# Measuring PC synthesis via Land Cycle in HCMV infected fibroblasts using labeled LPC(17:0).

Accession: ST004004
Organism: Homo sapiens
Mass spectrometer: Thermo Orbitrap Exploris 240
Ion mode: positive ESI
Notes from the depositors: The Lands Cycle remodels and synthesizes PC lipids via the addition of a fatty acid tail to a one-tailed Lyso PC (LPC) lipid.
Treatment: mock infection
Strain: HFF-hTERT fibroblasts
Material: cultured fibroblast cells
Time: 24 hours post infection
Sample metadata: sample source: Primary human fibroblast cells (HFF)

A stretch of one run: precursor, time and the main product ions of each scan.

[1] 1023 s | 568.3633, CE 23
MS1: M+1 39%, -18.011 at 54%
mz 92.994 intens 23
mz 98.862 intens 24
mz 190.029 intens 22
mz 217.977 intens 26
mz 298.295 intens 25
mz 483.272 intens 100

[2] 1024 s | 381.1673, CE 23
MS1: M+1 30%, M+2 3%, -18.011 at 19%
mz 264.163 intens 1
mz 381.167 intens 100

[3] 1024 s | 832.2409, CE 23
mz 114.887 intens 3
mz 149.044 intens 3
mz 221.085 intens 10
mz 239.096 intens 14
mz 281.051 intens 12
mz 299.062 intens 33
mz 355.070 intens 100
mz 356.070 intens 5
mz 359.029 intens 8
mz 415.037 intens 14
mz 415.125 intens 4
mz 429.088 intens 17
mz 503.109 intens 6
mz 601.058 intens 4
mz 788.713 intens 4

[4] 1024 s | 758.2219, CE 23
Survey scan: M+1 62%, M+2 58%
mz 83.092 intens 3
mz 91.058 intens 3
mz 149.045 intens 11
mz 167.056 intens 10
mz 221.085 intens 14
mz 225.043 intens 6
mz 239.095 intens 15
mz 281.051 intens 33
mz 295.103 intens 13
mz 299.062 intens 100
mz 341.018 intens 13
mz 355.070 intens 46
mz 359.028 intens 32
mz 415.037 intens 49
mz 429.089 intens 67
mz 470.316 intens 3
mz 475.003 intens 5
mz 503.108 intens 57
mz 539.916 intens 3
mz 639.685 intens 3
mz 718.740 intens 3
mz 758.220 intens 5

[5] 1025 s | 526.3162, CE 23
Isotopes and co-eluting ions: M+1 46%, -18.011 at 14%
mz 66.004 intens 7
mz 104.092 intens 9
mz 107.967 intens 26
mz 122.050 intens 8
mz 133.086 intens 19
mz 158.974 intens 8
mz 225.969 intens 8
mz 327.202 intens 21
mz 327.404 intens 9
mz 328.138 intens 8
mz 424.905 intens 9
mz 441.187 intens 8
mz 441.224 intens 100
mz 454.089 intens 7
mz 487.309 intens 8

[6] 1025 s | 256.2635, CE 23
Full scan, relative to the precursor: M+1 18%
mz 256.185 intens 1
mz 256.263 intens 100

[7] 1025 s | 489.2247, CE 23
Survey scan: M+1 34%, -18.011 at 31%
mz 83.958 intens 1
mz 326.265 intens 1
mz 377.189 intens 1
mz 418.993 intens 1
mz 433.250 intens 1
mz 489.225 intens 100

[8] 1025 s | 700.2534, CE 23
mz 77.087 intens 20
mz 102.128 intens 100
mz 135.841 intens 21
mz 243.974 intens 21
mz 316.106 intens 22
mz 371.122 intens 26
mz 488.153 intens 25
mz 495.863 intens 21
mz 510.461 intens 31

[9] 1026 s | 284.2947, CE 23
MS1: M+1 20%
mz 284.295 intens 100

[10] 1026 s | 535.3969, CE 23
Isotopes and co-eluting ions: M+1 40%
mz 83.105 intens 1
mz 115.938 intens 1
mz 161.870 intens 1
mz 216.090 intens 1
mz 281.049 intens 1
mz 299.061 intens 3
mz 333.868 intens 1
mz 369.301 intens 1
mz 415.035 intens 1
mz 455.219 intens 1
mz 465.245 intens 1
mz 473.278 intens 1
mz 535.396 intens 100

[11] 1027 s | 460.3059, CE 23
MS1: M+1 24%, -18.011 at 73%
mz 106.026 intens 80
mz 118.854 intens 100
mz 235.959 intens 86
mz 451.037 intens 88

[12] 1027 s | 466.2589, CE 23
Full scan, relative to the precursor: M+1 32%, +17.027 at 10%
mz 64.087 intens 34
mz 107.967 intens 38
mz 117.155 intens 29
mz 381.168 intens 100
